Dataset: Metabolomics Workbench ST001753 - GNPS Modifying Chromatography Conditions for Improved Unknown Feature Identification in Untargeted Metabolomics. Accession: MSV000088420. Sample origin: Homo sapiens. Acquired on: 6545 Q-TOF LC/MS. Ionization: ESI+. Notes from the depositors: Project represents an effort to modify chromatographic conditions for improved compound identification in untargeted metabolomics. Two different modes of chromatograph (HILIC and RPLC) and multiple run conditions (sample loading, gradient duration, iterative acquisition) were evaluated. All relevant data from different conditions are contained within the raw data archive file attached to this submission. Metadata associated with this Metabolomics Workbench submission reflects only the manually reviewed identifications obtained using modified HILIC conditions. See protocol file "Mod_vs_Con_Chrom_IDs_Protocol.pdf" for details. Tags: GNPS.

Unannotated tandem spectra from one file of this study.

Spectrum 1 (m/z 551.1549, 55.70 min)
peaks:
  97.064: 4
  454.287: 10
  515.127: 13
  533.143: 100
  534.146: 14
  551.151: 5

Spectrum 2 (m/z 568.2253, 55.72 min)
peaks:
  85.103: 3
  99.045: 3
  115.074: 5
  162.136: 2
  180.099: 4
  219.129: 3
  237.949: 3
  318.083: 2
  361.135: 4
  392.280: 3
  392.306: 3
  408.254: 4
  417.159: 6
  425.209: 4
  452.249: 16
  468.230: 4
  470.257: 52
  471.258: 9
  518.151: 3
  550.211: 8
  568.224: 100

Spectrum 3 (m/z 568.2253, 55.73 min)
peaks:
  116.957: 3
  140.036: 3
  184.069: 3
  219.174: 2
  417.159: 7
  429.204: 2
  447.085: 2
  452.248: 16
  470.256: 48
  471.248: 3
  501.147: 4
  509.129: 3
  524.294: 3
  548.822: 2
  550.209: 8
  568.225: 100

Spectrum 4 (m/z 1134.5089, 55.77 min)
peaks:
  218.113: 4
  454.294: 4
  583.252: 19
  584.249: 4
  605.235: 44
  606.240: 4
  634.248: 2
  636.161: 2
  685.206: 2
  703.199: 33
  939.485: 3
  1006.766: 3
  1033.824: 5
  1134.504: 100

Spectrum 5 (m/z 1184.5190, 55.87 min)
peaks:
  583.254: 100
  584.256: 98
  1184.509: 45

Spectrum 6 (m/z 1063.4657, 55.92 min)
peaks:
  583.253: 79
  584.257: 100
  585.256: 15

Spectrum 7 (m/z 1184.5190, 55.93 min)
peaks:
  312.186: 17
  433.304: 4
  543.628: 5
  583.257: 100
  584.256: 99
  602.262: 7
  662.961: 4
  863.972: 5
  886.386: 18
  895.183: 6
  906.646: 6
  950.824: 6
  1088.344: 4
  1145.467: 11
  1184.516: 38

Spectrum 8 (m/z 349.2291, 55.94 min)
peaks:
  43.018: 44
  67.054: 73
  69.069: 36
  71.013: 68
  71.086: 45
  83.086: 39
  99.081: 36
  105.071: 46
  107.086: 42
  109.100: 52
  119.085: 38
  129.070: 40
  131.084: 41
  133.102: 44
  145.099: 70
  149.132: 50
  157.100: 42
  159.116: 46
  161.095: 66
  161.131: 100
  171.115: 78
  173.131: 49
  177.124: 39
  179.105: 47
  189.090: 64
  199.110: 39
  201.123: 38
  229.196: 37
  247.206: 39
  255.170: 50
  271.206: 45
  273.189: 47
  277.215: 97
  299.199: 49
  305.210: 80
  349.225: 49

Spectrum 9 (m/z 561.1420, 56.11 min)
peaks:
  95.081: 8
  127.072: 9
  129.031: 7
  173.132: 13
  213.040: 11
  267.173: 14
  283.097: 10
  339.102: 44
  355.101: 12
  357.111: 21
  381.108: 15
  383.128: 7
  385.109: 9
  395.130: 7
  399.125: 77
  409.103: 16
  411.123: 27
  412.121: 7
  413.099: 11
  427.120: 34
  435.121: 9
  439.117: 12
  455.111: 36
  457.133: 7
  465.173: 20
  469.132: 7
  479.113: 7
  485.131: 8
  497.122: 100
  498.142: 7
  498.230: 7
  515.136: 72
  516.148: 8
  529.190: 7
  543.128: 10
  561.139: 20

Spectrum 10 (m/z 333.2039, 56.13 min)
peaks:
  85.027: 18
  93.070: 33
  96.088: 18
  97.098: 20
  107.085: 21
  109.098: 28
  111.080: 22
  119.085: 22
  121.061: 19
  132.107: 24
  135.116: 31
  139.109: 18
  147.115: 22
  157.108: 28
  159.113: 25
  166.093: 20
  167.031: 21
  175.003: 16
  185.059: 17
  189.124: 31
  199.111: 18
  205.120: 16
  207.129: 27
  225.125: 22
  251.095: 17
  255.110: 30
  269.177: 19
  283.105: 23
  287.195: 48
  289.157: 27
  291.143: 19
  297.177: 25
  297.230: 19
  315.155: 33
  315.192: 20
  333.201: 100

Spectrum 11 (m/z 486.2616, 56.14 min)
peaks:
  100.110: 2
  125.095: 2
  141.015: 1
  143.117: 3
  147.044: 2
  179.102: 2
  184.999: 2
  189.158: 6
  202.105: 1
  207.171: 4
  220.173: 2
  235.094: 2
  242.903: 1
  244.021: 3
  261.185: 1
  291.180: 1
  292.118: 4
  293.117: 2
  293.208: 3
  293.351: 2
  310.235: 3
  326.215: 2
  355.145: 4
  369.133: 2
  383.030: 1
  409.020: 1
  409.245: 1
  417.212: 3
  424.251: 2
  441.133: 2
  443.262: 2
  454.189: 3
  468.242: 4
  469.192: 1
  477.715: 2
  486.258: 100

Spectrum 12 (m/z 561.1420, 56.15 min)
peaks:
  46.066: 9
  74.931: 5
  267.171: 18
  271.037: 7
  288.145: 5
  339.101: 8
  340.276: 7
  357.111: 8
  378.993: 6
  381.150: 5
  385.106: 8
  397.067: 6
  399.124: 77
  400.123: 12
  409.105: 7
  411.127: 23
  413.107: 12
  423.116: 7
  425.103: 7
  427.120: 8
  435.119: 10
  439.113: 16
  451.118: 11
  453.131: 16
  455.111: 29
  457.131: 10
  465.173: 8
  485.130: 10
  497.123: 100
  498.122: 13
  511.173: 5
  515.135: 76
  516.142: 9
  520.219: 6
  543.183: 6
  561.135: 16

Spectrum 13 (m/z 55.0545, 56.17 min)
peaks:
  52.022: 44
  53.039: 100
  53.062: 8

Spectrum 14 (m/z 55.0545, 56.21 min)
peaks:
  53.938: 24
  54.938: 100
  54.965: 3
  55.053: 14

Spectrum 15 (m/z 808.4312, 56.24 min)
peaks:
  60.080: 4
  69.069: 7
  95.087: 9
  122.023: 9
  165.162: 6
  189.160: 10
  285.185: 35
  286.186: 5
  302.212: 100
  303.216: 15
  335.149: 4
  364.217: 5
  395.201: 6
  582.251: 8
  665.077: 5
  729.352: 5

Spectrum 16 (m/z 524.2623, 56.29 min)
peaks:
  217.032: 5
  218.033: 5
  285.184: 41
  329.243: 6
  330.243: 11
  331.189: 31
  347.253: 30
  348.258: 100
  461.215: 6

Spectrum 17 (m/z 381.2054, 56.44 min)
peaks:
  57.034: 11
  70.066: 5
  71.087: 6
  81.070: 9
  83.048: 7
  99.077: 8
  105.067: 5
  111.041: 9
  121.063: 8
  124.120: 4
  125.057: 7
  139.072: 5
  141.125: 6
  147.102: 4
  160.987: 6
  161.130: 6
  163.144: 6
  177.000: 5
  181.133: 8
  185.132: 5
  193.008: 5
  203.108: 6
  210.185: 12
  217.083: 6
  225.120: 5
  240.164: 4
  252.030: 6
  271.087: 5
  302.844: 6
  303.157: 12
  311.126: 6
  319.200: 5
  328.259: 7
  345.292: 7
  364.181: 5
  381.202: 100

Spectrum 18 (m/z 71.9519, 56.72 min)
peaks:
  42.035: 15
  43.018: 17
  44.050: 83
  55.054: 93
  55.934: 13
  55.957: 14
  56.050: 11
  57.056: 7
  71.952: 100

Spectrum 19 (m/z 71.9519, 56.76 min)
peaks:
  40.096: 3
  41.039: 8
  42.034: 20
  44.049: 21
  55.055: 25
  55.934: 41
  55.957: 10
  56.048: 3
  57.058: 73
  71.952: 100

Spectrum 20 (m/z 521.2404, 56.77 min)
peaks:
  184.070: 4
  201.167: 2
  327.228: 2
  345.240: 19
  423.217: 2
  466.200: 2
  467.201: 19
  485.214: 15
  502.219: 3
  503.224: 48
  504.226: 10
  521.238: 100

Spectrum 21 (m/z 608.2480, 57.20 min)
peaks:
  89.060: 18
  131.068: 10
  135.115: 15
  157.131: 12
  174.099: 12
  283.239: 15
  301.246: 10
  338.257: 10
  373.176: 47
  396.296: 18
  411.164: 12
  415.189: 30
  416.162: 13
  428.194: 17
  429.909: 11
  431.280: 12
  432.263: 11
  432.309: 22
  433.206: 33
  447.144: 15
  447.175: 13
  451.211: 27
  459.212: 15
  463.209: 12
  464.214: 14
  491.213: 15
  505.185: 19
  506.196: 31
  507.201: 17
  513.192: 11
  531.205: 45
  549.212: 47
  562.221: 25
  567.225: 100
  568.226: 24
  584.251: 10

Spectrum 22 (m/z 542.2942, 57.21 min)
peaks:
  109.100: 5
  165.091: 6
  285.180: 7
  366.259: 100
  367.264: 13
  461.215: 8
  462.214: 7
  542.293: 32

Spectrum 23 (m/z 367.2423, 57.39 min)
peaks:
  44.023: 6
  44.049: 6
  60.081: 6
  67.054: 6
  79.053: 7
  85.029: 4
  91.055: 3
  98.986: 5
  113.058: 4
  151.076: 6
  151.113: 5
  161.129: 6
  167.068: 4
  173.131: 6
  175.147: 6
  191.140: 7
  205.154: 4
  211.037: 3
  215.140: 3
  220.137: 6
  247.162: 4
  253.133: 4
  278.249: 3
  285.217: 4
  288.902: 3
  294.198: 5
  303.227: 3
  305.175: 7
  308.095: 4
  308.821: 3
  309.111: 4
  323.042: 3
  335.215: 6
  349.142: 7
  349.172: 4
  367.244: 100

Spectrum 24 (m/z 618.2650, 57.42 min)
peaks:
  65.039: 6
  97.064: 5
  129.093: 3
  159.166: 4
  169.110: 4
  242.094: 5
  247.960: 4
  259.098: 3
  284.104: 3
  285.120: 5
  286.124: 3
  297.120: 7
  299.137: 39
  300.139: 63
  301.119: 15
  302.122: 12
  304.136: 6
  309.203: 3
  320.129: 3
  357.727: 3
  361.102: 3
  401.171: 4
  414.266: 3
  427.149: 7
  442.332: 5
  443.258: 4
  500.228: 6
  501.085: 3
  517.381: 4
  532.193: 3
  582.246: 4
  600.247: 4
  618.261: 100

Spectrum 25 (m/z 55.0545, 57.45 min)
peaks:
  51.024: 100

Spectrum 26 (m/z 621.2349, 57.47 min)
peaks:
  46.064: 4
  165.090: 4
  286.170: 4
  291.109: 12
  309.120: 100
  310.125: 4
  335.100: 8
  603.213: 7
  621.231: 35

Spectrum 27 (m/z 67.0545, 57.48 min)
peaks:
  40.018: 10
  41.039: 100
  41.323: 5
  67.053: 12

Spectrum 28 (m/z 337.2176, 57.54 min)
peaks:
  81.068: 4
  83.085: 5
  107.085: 5
  111.022: 15
  123.116: 5
  125.093: 6
  128.035: 5
  129.032: 100
  133.100: 5
  135.115: 5
  140.016: 5
  142.030: 6
  155.038: 7
  167.915: 5
  176.996: 7
  197.134: 7
  199.144: 6
  227.140: 7
  231.172: 17
  244.207: 4
  249.182: 11
  259.070: 6
  279.156: 5
  279.191: 12
  297.111: 5
  297.136: 7
  301.217: 4
  337.218: 84

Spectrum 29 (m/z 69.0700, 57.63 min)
peaks:
  41.039: 100

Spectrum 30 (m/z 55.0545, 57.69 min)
peaks:
  53.039: 100

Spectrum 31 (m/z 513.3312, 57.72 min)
peaks:
  58.066: 5
  76.039: 8
  104.107: 4
  122.103: 4
  184.073: 100
  185.076: 20
  274.225: 6
  284.245: 5
  301.250: 8
  302.251: 17
  314.213: 4
  320.226: 7
  337.233: 36
  337.262: 14
  338.238: 5
  513.334: 14

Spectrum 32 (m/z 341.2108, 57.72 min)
peaks:
  43.019: 42
  45.033: 33
  53.039: 39
  55.053: 78
  67.053: 97
  69.070: 40
  79.054: 34
  81.069: 40
  82.072: 41
  85.028: 45
  93.069: 60
  95.013: 49
  95.050: 37
  95.085: 100
  97.064: 44
  105.069: 77
  109.067: 41
  111.054: 49
  125.096: 34
  129.070: 38
  149.096: 35
  179.084: 44
  183.114: 61
  185.096: 35
  189.090: 35
  191.065: 34
  195.115: 33
  201.158: 50
  210.043: 57
  220.121: 58
  226.911: 46
  267.135: 36
  281.150: 34
  305.188: 37
  309.166: 45
  341.215: 77

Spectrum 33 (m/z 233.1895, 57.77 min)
peaks:
  41.039: 27
  43.054: 41
  55.054: 28
  57.033: 35
  67.055: 67
  71.048: 37
  81.070: 65
  91.054: 100
  93.069: 44
  97.064: 75
  98.972: 42
  105.067: 36
  107.086: 28
  109.102: 92
  121.099: 52
  131.084: 55
  133.066: 70
  133.101: 71
  145.065: 49
  145.098: 45
  145.860: 23
  147.118: 21
  155.000: 35
  156.866: 21
  159.115: 33
  163.072: 22
  168.868: 71
  173.132: 64
  176.082: 28
  187.149: 40
  189.162: 50
  200.947: 27
  205.153: 24
  215.178: 82
  217.153: 21
  233.187: 57

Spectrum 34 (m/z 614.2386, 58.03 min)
peaks:
  100.075: 2
  104.105: 2
  133.083: 3
  152.069: 3
  184.070: 3
  188.068: 3
  202.082: 3
  238.152: 2
  241.094: 5
  254.141: 2
  297.121: 2
  298.087: 2
  311.101: 2
  313.153: 4
  321.123: 2
  325.123: 2
  329.113: 3
  427.167: 2
  435.159: 2
  439.257: 2
  479.203: 2
  498.181: 3
  513.209: 2
  541.209: 3
  542.210: 2
  564.303: 2
  567.219: 12
  568.224: 3
  569.294: 2
  579.203: 2
  581.199: 2
  582.245: 2
  596.222: 4
  597.239: 5
  599.198: 2
  614.235: 100

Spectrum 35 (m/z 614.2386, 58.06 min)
peaks:
  103.052: 5
  188.067: 3
  228.069: 5
  229.095: 4
  255.114: 6
  269.132: 4
  276.096: 4
  286.129: 3
  287.129: 4
  299.138: 9
  301.110: 4
  302.154: 4
  311.139: 3
  322.203: 4
  326.126: 7
  328.133: 3
  329.101: 3
  381.207: 5
  445.153: 3
  446.245: 3
  454.248: 4
  460.197: 3
  472.202: 3
  495.200: 7
  508.174: 4
  511.193: 4
  513.216: 2
  541.201: 3
  567.220: 16
  582.240: 3
  583.253: 4
  585.226: 3
  596.226: 9
  597.235: 11
  605.319: 4
  614.234: 100

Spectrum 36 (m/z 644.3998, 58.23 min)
peaks:
  60.080: 1
  85.027: 4
  87.982: 2
  141.016: 2
  151.146: 1
  208.064: 1
  251.198: 2
  305.998: 1
  333.198: 4
  334.140: 21
  349.072: 2
  369.135: 3
  391.287: 2
  397.309: 2
  409.287: 1
  415.300: 11
  432.307: 2
  433.306: 3
  462.192: 3
  468.368: 34
  469.379: 3
  474.169: 2
  539.211: 2
  545.233: 2
  581.245: 2
  583.248: 2
  586.160: 2
  591.333: 2
  598.191: 2
  644.399: 100

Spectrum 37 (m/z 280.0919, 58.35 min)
peaks:
  56.063: 5
  67.054: 5
  70.957: 17
  81.068: 17
  85.027: 9
  86.097: 12
  91.053: 6
  93.071: 6
  95.082: 6
  96.973: 28
  97.968: 87
  104.105: 9
  110.988: 12
  111.982: 22
  122.101: 7
  122.988: 100
  125.002: 17
  134.989: 7
  137.004: 18
  138.000: 6
  149.001: 12
  151.021: 7
  152.013: 10
  163.130: 13
  165.036: 10
  175.021: 7
  179.050: 5
  180.043: 7
  187.146: 6
  189.036: 12
  191.052: 14
  204.059: 6
  221.017: 26
  239.180: 6
  262.175: 5
  280.092: 6

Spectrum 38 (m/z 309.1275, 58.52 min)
peaks:
  97.969: 7
  110.988: 4
  122.988: 8
  137.003: 5
  153.036: 7
  154.978: 5
  179.051: 39
  196.990: 6
  225.056: 19
  227.072: 100
  268.097: 20
  277.104: 6

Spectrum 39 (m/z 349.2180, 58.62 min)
peaks:
  43.018: 47
  55.018: 61
  55.054: 50
  67.054: 58
  71.085: 37
  73.066: 44
  81.032: 54
  81.070: 94
  95.085: 37
  101.058: 51
  119.084: 94
  121.065: 43
  121.099: 37
  129.070: 100
  135.079: 40
  151.082: 38
  155.086: 57
  159.114: 38
  168.024: 40
  170.001: 38
  175.149: 37
  187.111: 36
  189.964: 34
  191.137: 33
  193.086: 44
  205.159: 44
  215.102: 32
  225.044: 33
  247.126: 44
  255.111: 38
  275.162: 35
  281.186: 42
  303.160: 34
  303.183: 62
  331.094: 42
  331.157: 38

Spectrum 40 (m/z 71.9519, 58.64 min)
peaks:
  42.034: 53
  42.401: 2
  43.019: 3
  44.051: 46
  53.040: 19
  56.050: 23
  56.079: 4
  57.045: 13
  57.057: 44
  70.065: 3
  71.952: 100
